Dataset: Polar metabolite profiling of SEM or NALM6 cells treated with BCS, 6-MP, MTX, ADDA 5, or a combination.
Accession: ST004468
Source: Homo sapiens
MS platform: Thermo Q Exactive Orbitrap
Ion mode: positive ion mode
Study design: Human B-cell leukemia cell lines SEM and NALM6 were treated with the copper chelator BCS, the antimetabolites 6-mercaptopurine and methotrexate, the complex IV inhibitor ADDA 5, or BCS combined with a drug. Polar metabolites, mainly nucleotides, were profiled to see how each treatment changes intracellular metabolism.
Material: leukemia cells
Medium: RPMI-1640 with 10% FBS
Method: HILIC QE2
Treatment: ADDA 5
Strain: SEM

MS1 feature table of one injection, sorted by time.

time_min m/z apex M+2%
7.22 297.069 8.7e5 -
7.22 103.039 6.8e5 -
7.22 286.103 6.7e5 -
7.22 166.097 6.5e5 -
7.22 242.113 6.4e5 -
7.22 409.085 5.8e5 -
7.22 160.133 5.6e5 -
7.22 72.081 4.7e5 -
7.22 205.118 3.8e5 -
7.22 267.097 3.1e5 -
7.22 278.075 2.9e5 -
7.22 181.028 2.7e5 -
7.22 272.087 2.7e5 -
7.22 327.082 2.5e5 -
7.22 350.059 2.2e5 -
7.22 121.076 2.2e5 -
7.22 205.191 2.1e5 -
7.22 158.092 2.0e5 -
7.22 296.087 1.8e5 -
7.25 521.097 3.1e5 -
7.25 256.081 2.6e5 -
7.25 441.161 2.4e5 -
7.25 272.124 2.2e5 -
7.25 224.103 2.1e5 -
7.25 504.070 2.0e5 -
7.25 432.149 1.6e5 -
7.25 327.118 1.4e5 -
7.25 388.086 1.4e5 -
7.30 124.063 1.7e6 -
7.30 289.102 1.5e6 -
7.30 195.076 1.5e6 -
7.30 347.108 1.3e6 -
7.30 116.075 1.2e6 70
7.30 116.067 1.2e6 -
7.30 361.123 1.1e6 -
7.30 121.081 9.9e5 -
7.30 272.076 9.8e5 -
7.30 227.066 8.2e5 -
7.30 121.040 8.0e5 -
7.30 525.146 7.5e5 -
7.30 186.040 6.5e5 -
7.30 243.097 6.4e5 -
7.30 117.068 6.3e5 -
7.30 317.097 5.6e5 -
7.30 325.064 5.4e5 -
7.30 341.097 5.1e5 -
7.30 261.144 4.9e5 -
7.30 329.097 4.6e5 -
7.30 482.086 4.5e5 -
7.30 367.004 4.3e5 -
7.30 176.092 4.2e5 -
7.30 328.077 4.2e5 -
7.30 457.064 4.0e5 -
7.30 125.035 3.9e5 -
7.30 340.113 3.8e5 -
7.30 143.045 3.8e5 -
7.30 357.092 3.7e5 -
7.30 313.066 3.6e5 -
7.30 772.066 3.5e5 -
7.30 319.113 3.5e5 -
7.30 455.090 3.5e5 -
7.30 299.086 3.4e5 -
7.30 253.082 3.4e5 -
7.30 425.139 3.4e5 -
7.30 373.124 3.3e5 -
7.30 313.102 3.2e5 -
7.30 421.144 3.1e5 -
7.30 227.102 3.0e5 -
7.30 328.113 2.9e5 -
7.30 298.053 2.8e5 -
7.30 438.059 2.7e5 -
7.30 277.055 2.6e5 -
7.30 310.066 2.6e5 -
7.30 116.063 2.5e5 -
7.30 334.076 2.5e5 -
7.30 470.140 2.4e5 -
7.30 404.129 2.4e5 -
7.30 217.118 2.4e5 -
7.30 231.061 2.3e5 -
7.30 373.087 2.1e5 -
7.30 135.080 2.0e5 -
7.30 590.100 2.0e5 -
7.30 268.092 2.0e5 -
7.30 116.079 1.9e5 -
7.30 398.118 1.8e5 -
7.30 135.055 1.8e5 -
7.30 258.108 1.7e5 -
7.30 311.087 1.7e5 -
7.30 354.102 1.7e5 -
7.30 258.073 1.7e5 -
7.30 255.061 1.7e5 -
7.30 206.066 1.6e5 -
7.30 121.063 1.6e5 -
7.30 476.036 1.6e5 -
7.30 128.071 1.6e5 -
7.30 413.081 1.6e5 -
7.30 416.129 1.5e5 -
7.30 178.035 1.5e5 -
7.30 501.389 1.3e5 -
7.32 276.090 1.5e6 -
